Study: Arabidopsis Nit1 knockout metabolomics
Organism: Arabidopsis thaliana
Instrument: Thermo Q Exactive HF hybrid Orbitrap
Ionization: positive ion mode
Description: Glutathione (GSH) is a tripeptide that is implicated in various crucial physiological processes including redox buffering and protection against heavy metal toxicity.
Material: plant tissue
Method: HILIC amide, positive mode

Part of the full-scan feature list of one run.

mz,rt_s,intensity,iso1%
71.049,81,5.4e5,-
435.156,82,4.2e6,-
237.087,82,3.1e6,-
125.096,82,2.9e6,-
184.133,82,2.2e6,-
380.161,82,2.1e6,-
210.110,82,2.0e6,-
107.086,82,2.0e6,-
439.354,82,1.9e6,-
512.204,82,1.8e6,-
258.170,82,1.7e6,-
495.176,82,1.5e6,-
218.121,82,1.1e6,-
226.084,82,8.9e5,-
176.071,82,6.8e5,-
222.098,82,6.4e5,-
129.102,82,5.9e5,-
289.134,82,5.9e5,-
482.193,82,3.9e6,23
180.069,82,3.6e6,-
124.112,82,3.2e6,-
118.065,82,2.4e6,-
153.091,82,2.4e6,-
152.107,82,2.3e6,-
468.177,82,1.8e6,32
137.060,82,1.6e6,-
219.077,82,1.3e6,-
334.092,82,1.1e6,-
135.081,82,9.2e5,-
96.044,82,8.8e5,-
303.124,82,7.9e5,-
498.188,82,6.4e5,-
351.155,83,2.9e6,-
80.779,83,2.8e6,-
80.781,83,2.0e6,-
328.080,83,1.7e6,-
76.523,83,1.6e6,-
333.134,83,8.8e5,-
358.090,83,4.5e6,16
97.040,83,3.5e6,-
156.102,83,3.4e6,-
335.100,83,3.4e6,-
86.060,83,2.8e6,-
148.025,83,2.7e6,-
381.166,83,2.5e6,30
174.113,83,1.9e6,-
84.025,83,1.9e6,-
84.027,83,1.5e6,-
320.140,83,1.3e6,-
88.282,83,1.2e6,-
253.065,83,9.6e5,-
88.283,83,9.4e5,-
128.107,83,9.3e5,-
147.077,83,8.9e5,-
139.076,83,8.0e5,-
364.115,83,7.8e5,-
219.059,83,7.5e5,-
402.141,83,6.4e5,-
60.045,83,1.3e6,-
321.149,83,9.1e5,-
386.109,84,2.4e6,14
358.223,84,1.6e6,16
540.180,84,1.6e6,20
194.067,84,1.3e6,-
122.097,84,9.1e5,-
451.151,84,8.2e5,-
124.087,84,8.0e5,6
176.074,84,6.8e5,-
108.081,84,6.2e5,-
88.076,84,3.8e6,-
162.059,84,2.3e6,-
539.173,84,7.2e5,-
510.170,84,5.6e5,-
224.084,84,5.4e5,-
631.143,85,1.5e6,35
84.045,85,1.3e6,-
61.040,85,1.2e6,-
133.086,85,8.0e5,-
615.169,85,6.8e5,33
223.054,85,6.8e5,-
207.065,85,1.8e6,11
593.187,85,1.5e6,34
63.907,85,8.1e5,-
189.048,85,6.0e5,-
300.202,86,4.8e6,12
377.157,86,3.2e6,20
374.145,86,1.7e6,18
283.175,86,1.2e6,12
160.079,86,6.6e5,-
163.133,86,2.3e6,-
141.001,86,1.6e6,-
172.133,86,6.1e5,-
88.076,88,3.8e6,-
344.228,88,3.8e6,15
89.060,88,2.5e6,5
72.045,88,1.1e6,-
189.053,88,1.8e6,-
133.086,88,1.4e6,-
173.079,88,9.4e5,-
266.150,89,2.0e6,14
118.065,89,2.0e6,-
279.138,89,1.2e6,15
332.332,89,9.4e5,23
149.074,89,8.6e5,-
162.055,89,2.9e6,10
89.060,89,2.4e6,-
441.177,89,2.3e6,27
388.255,89,2.3e6,17
479.133,89,2.2e6,25
222.090,89,1.5e6,-
400.107,90,2.2e6,19
130.086,90,9.0e5,-
433.149,90,1.9e6,16
128.050,90,9.8e5,-
192.079,90,8.2e5,-
194.031,91,1.6e6,-
403.138,91,1.1e6,28
236.139,91,7.4e5,18
312.363,91,5.9e5,-
432.281,92,1.3e6,21
88.076,92,4.0e6,5
118.086,92,1.4e6,9
476.307,93,8.1e5,-
74.097,93,7.0e5,-
209.093,94,7.0e5,12
88.076,95,3.8e6,-
760.513,95,1.5e6,44
571.473,95,1.4e6,37
92.037,95,1.2e6,6
762.528,95,7.6e5,-
203.110,96,4.9e6,9
258.093,96,1.0e6,12
265.195,96,8.1e5,13
242.119,96,6.2e5,18
206.103,96,1.4e6,11
227.032,96,1.0e6,10
189.095,96,6.6e5,-
174.113,96,6.0e5,-
195.123,97,2.8e6,9
102.037,97,9.4e5,-
218.121,97,6.8e5,11
92.037,98,1.2e6,-
573.489,98,6.7e5,-
130.050,98,1.6e6,-
74.097,99,7.2e5,-
306.098,99,3.9e6,17
538.165,99,2.7e6,34
219.059,99,2.4e6,10
344.054,99,1.7e6,14
92.037,99,1.3e6,-
419.068,99,1.2e6,17
403.094,99,5.6e5,17
130.065,100,1.7e6,8
103.956,100,1.3e6,-
121.040,100,1.3e6,-
121.966,100,8.6e5,-
256.264,100,8.3e5,21
239.149,100,8.2e5,-
104.071,100,1.8e6,5
214.080,100,7.0e5,-
103.956,101,4.2e6,-
121.966,101,3.4e6,-
105.954,101,1.9e6,-
123.965,101,1.5e6,-
214.078,101,7.4e5,-
131.962,101,6.5e5,-
61.040,101,1.4e6,-
187.144,101,8.1e5,12
118.065,102,1.7e6,-
151.079,102,7.0e5,14
121.040,102,3.4e6,-
353.135,102,3.2e6,17
374.064,102,1.8e6,15
130.050,102,1.6e6,-
408.052,102,1.5e6,20
160.076,102,1.1e6,13
300.202,102,5.7e5,-
92.037,103,1.3e6,-
392.078,103,7.1e5,-
102.128,103,3.3e6,-
399.152,104,9.6e5,16
236.074,104,5.7e5,16
508.154,105,1.9e6,-
146.060,105,1.8e6,11
229.038,105,9.1e5,10
228.233,105,8.0e5,17
238.100,106,5.0e6,14
213.064,106,8.5e5,17
259.048,106,1.3e6,13
176.071,106,9.6e5,13
243.074,106,7.9e5,12
214.253,107,3.5e6,15
360.049,107,2.0e6,19
509.160,107,8.9e5,-
88.076,107,3.9e6,-
118.065,107,1.8e6,-
230.248,107,8.1e5,14
401.138,107,1.4e6,19
75.055,107,6.6e5,-
61.040,108,1.3e6,-
